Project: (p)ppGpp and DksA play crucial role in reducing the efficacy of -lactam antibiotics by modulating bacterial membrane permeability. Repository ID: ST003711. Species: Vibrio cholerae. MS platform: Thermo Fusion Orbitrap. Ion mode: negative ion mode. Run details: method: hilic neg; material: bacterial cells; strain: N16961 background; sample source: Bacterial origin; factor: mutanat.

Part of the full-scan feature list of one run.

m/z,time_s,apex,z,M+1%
447.0312,375,1.1e4,-,-
583.0585,375,1.1e4,-,-
594.9642,375,9.2e3,-,-
427.0051,375,9.1e3,-,-
440.0367,375,9.0e3,-,-
306.0499,375,7.9e3,-,-
564.9538,375,7.6e3,-,-
258.9819,375,7.3e3,-,-
443.0491,375,7.3e3,-,-
371.0152,375,7.2e3,-,-
130.0509,375,5.6e3,-,-
127.0512,377,4.6e4,-,-
310.9577,377,4.1e4,-,-
243.0390,377,3.1e4,-,-
294.9627,377,2.9e4,-,-
393.0442,377,2.6e4,-,-
817.0384,377,2.6e4,-,-
341.0256,377,2.5e4,-,-
692.9410,377,2.5e4,-,-
779.0821,377,2.5e4,-,-
342.9840,377,2.4e4,-,-
241.0121,377,1.9e4,-,-
571.1282,377,1.8e4,-,-
364.9448,377,1.6e4,-,-
116.9828,377,1.6e4,-,-
475.1306,377,1.3e4,-,-
274.0336,377,1.3e4,-,-
281.0045,377,1.3e4,-,-
587.0191,377,1.2e4,-,-
417.0207,377,1.1e4,-,-
320.1101,377,9.8e3,-,-
316.9813,377,8.2e3,-,-
396.9943,377,7.4e3,-,-
582.0746,377,6.5e3,-,-
684.9961,377,5.8e3,-,-
899.1249,377,5.2e3,-,-
362.0509,379,5.4e4,-,-
296.9785,379,4.4e4,-,-
497.0915,379,3.4e4,-,-
268.9835,379,3.0e4,-,-
113.0355,379,3.0e4,-,-
378.9815,379,2.6e4,-,-
354.9838,379,2.1e4,-,-
254.9005,379,1.9e4,-,-
96.9600,379,1.9e4,-,-
445.0156,379,1.9e4,-,-
145.0982,379,1.5e4,-,-
499.1072,379,1.5e4,-,-
790.9183,379,1.5e4,-,-
424.9660,379,1.3e4,-,-
420.0217,379,1.3e4,-,-
114.0195,379,1.2e4,-,-
166.9750,379,1.2e4,-,-
319.0437,379,1.1e4,-,-
517.0369,379,1.1e4,-,-
481.0968,379,1.0e4,-,-
257.9168,379,9.5e3,-,-
260.1355,379,9.1e3,-,-
95.0249,379,7.8e3,-,-
487.0263,379,7.5e3,-,-
238.9056,379,7.5e3,-,-
275.0177,379,7.4e3,-,-
477.0420,379,6.9e3,-,-
236.9573,381,4.2e4,-,-
252.9521,381,3.9e4,-,-
617.0293,381,2.8e4,-,-
699.1158,381,2.8e4,-,-
752.9624,381,2.8e4,-,-
143.0348,381,2.6e4,-,-
575.0192,381,2.1e4,-,-
281.0879,381,2.0e4,-,-
285.0859,381,2.0e4,-,-
263.0772,381,1.8e4,-,-
266.0704,381,1.7e4,-,-
737.0721,381,1.7e4,-,-
476.9583,381,1.5e4,-,-
184.9857,381,1.4e4,-,-
97.0293,381,1.3e4,-,-
688.8861,381,1.3e4,-,-
599.0189,381,1.2e4,-,-
229.0231,381,1.2e4,-,-
223.0014,381,1.1e4,-,-
850.9390,381,9.1e3,-,-
385.0655,381,6.4e3,-,-
334.9343,381,5.9e3,-,-
590.9095,382,4.3e4,-,-
358.9478,382,3.3e4,-,-
98.9737,382,2.6e4,-,-
170.9020,382,2.3e4,-,-
707.9884,382,2.0e4,-,-
174.9469,382,1.8e4,-,-
259.0745,382,1.2e4,-,-
888.8960,382,9.9e3,-,-
180.0877,382,9.6e3,-,-
198.0173,382,9.0e3,-,-
196.9508,382,8.6e3,-,-
83.0136,382,5.5e3,-,-
164.9569,382,4.9e3,-,-
258.0387,384,3.7e4,-,-
447.9585,384,3.5e4,-,-
